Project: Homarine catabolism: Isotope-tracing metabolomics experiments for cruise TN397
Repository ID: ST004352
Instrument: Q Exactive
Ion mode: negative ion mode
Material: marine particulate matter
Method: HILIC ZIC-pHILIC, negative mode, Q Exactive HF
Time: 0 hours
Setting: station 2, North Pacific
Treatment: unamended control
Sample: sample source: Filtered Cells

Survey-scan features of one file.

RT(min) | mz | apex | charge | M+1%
21.30 | 146.046 | 5.2e4 | - | -
21.30 | 136.014 | 4.6e4 | - | -
21.30 | 188.094 | 4.1e4 | - | -
21.30 | 153.066 | 4.0e4 | - | -
21.31 | 76.003 | 2.1e5 | - | -
21.31 | 104.024 | 1.7e5 | - | -
21.31 | 61.027 | 8.7e4 | - | -
21.33 | 213.089 | 6.9e4 | - | -
21.35 | 208.950 | 4.8e4 | - | -
21.39 | 213.089 | 4.1e4 | - | -
21.41 | 76.990 | 4.7e5 | - | -
21.41 | 61.009 | 1.2e5 | - | -
21.42 | 149.054 | 7.4e4 | - | -
21.44 | 61.997 | 4.7e5 | - | -
21.44 | 92.049 | 1.4e5 | - | -
21.44 | 215.010 | 4.5e4 | - | -
21.45 | 213.089 | 6.2e4 | - | -
21.45 | 218.068 | 4.9e4 | - | -
21.47 | 61.017 | 3.4e5 | - | -
21.47 | 68.024 | 6.2e4 | - | -
21.47 | 69.016 | 5.4e4 | - | -
21.47 | 214.080 | 4.9e4 | - | -
21.50 | 143.070 | 4.3e4 | - | -
21.52 | 61.001 | 3.2e5 | - | -
21.56 | 228.070 | 4.5e4 | - | -
21.56 | 126.019 | 4.3e4 | - | -
21.58 | 256.947 | 6.7e4 | - | -
21.58 | 134.054 | 4.9e4 | - | -
21.59 | 61.009 | 1.4e5 | - | -
21.59 | 93.000 | 5.8e4 | - | -
21.59 | 208.950 | 5.0e4 | - | -
21.59 | 170.047 | 4.7e4 | - | -
21.62 | 96.027 | 4.3e4 | - | -
21.64 | 83.032 | 5.6e4 | - | -
21.66 | 203.093 | 6.8e4 | - | -
21.67 | 61.036 | 9.3e4 | - | -
21.69 | 123.030 | 7.9e4 | - | -
21.69 | 135.038 | 7.3e4 | - | -
21.69 | 283.265 | 5.6e4 | - | -
21.69 | 136.014 | 5.2e4 | - | -
21.69 | 229.084 | 5.1e4 | - | -
21.69 | 190.062 | 4.6e4 | - | -
21.70 | 100.985 | 1.3e5 | - | -
21.70 | 61.043 | 5.5e4 | - | -
21.70 | 243.100 | 5.0e4 | - | -
21.72 | 183.067 | 9.5e4 | - | -
21.72 | 225.089 | 6.7e4 | - | -
21.72 | 207.953 | 6.1e4 | - | -
21.72 | 217.073 | 5.7e4 | - | -
21.72 | 108.027 | 5.7e4 | - | -
21.72 | 181.073 | 5.2e4 | - | -
21.72 | 158.055 | 5.0e4 | - | -
21.73 | 164.065 | 6.8e4 | - | -
21.75 | 102.019 | 5.9e4 | - | -
21.75 | 215.069 | 4.3e4 | - | -
21.76 | 76.003 | 2.1e5 | - | -
21.76 | 139.050 | 1.9e5 | - | -
21.76 | 100.003 | 1.1e5 | - | -
21.76 | 149.054 | 7.1e4 | - | -
21.76 | 69.016 | 6.2e4 | - | -
21.76 | 123.067 | 5.5e4 | - | -
21.76 | 145.040 | 5.0e4 | - | -
21.76 | 96.032 | 4.7e4 | - | -
21.76 | 160.070 | 4.5e4 | - | -
21.76 | 188.094 | 4.3e4 | - | -
21.76 | 119.043 | 4.2e4 | - | -
21.78 | 111.055 | 4.5e5 | 1 | 10
21.78 | 110.043 | 1.6e5 | - | -
21.78 | 117.020 | 1.4e5 | - | -
21.78 | 84.027 | 1.3e5 | - | -
21.78 | 137.046 | 1.2e5 | - | -
21.78 | 118.004 | 8.2e4 | - | -
21.78 | 137.071 | 6.9e4 | - | -
21.78 | 156.041 | 5.7e4 | - | -
21.78 | 199.073 | 5.0e4 | - | -
21.78 | 226.073 | 4.9e4 | - | -
21.78 | 192.077 | 4.9e4 | - | -
21.78 | 113.023 | 4.6e4 | - | -
21.78 | 215.094 | 4.6e4 | - | -
21.78 | 239.105 | 4.5e4 | - | -
21.78 | 103.029 | 4.1e4 | - | -
21.79 | 185.083 | 1.0e5 | - | -
21.79 | 93.028 | 8.8e4 | - | -
21.79 | 92.013 | 7.4e4 | - | -
21.79 | 115.050 | 7.3e4 | - | -
21.79 | 244.084 | 5.0e4 | - | -
21.79 | 232.084 | 4.2e4 | - | -
21.79 | 182.057 | 4.1e4 | - | -
21.81 | 134.071 | 1.5e5 | - | -
21.81 | 167.057 | 5.2e4 | - | -
21.83 | 85.003 | 7.8e4 | - | -
21.83 | 213.089 | 6.6e4 | - | -
21.83 | 219.088 | 5.7e4 | - | -
21.83 | 93.019 | 5.7e4 | - | -
21.83 | 119.048 | 4.9e4 | - | -
21.83 | 117.003 | 4.4e4 | - | -
21.84 | 124.014 | 4.6e4 | - | -
21.86 | 120.019 | 2.5e5 | - | -
21.86 | 140.046 | 2.4e5 | - | -
21.86 | 117.019 | 1.4e5 | - | -
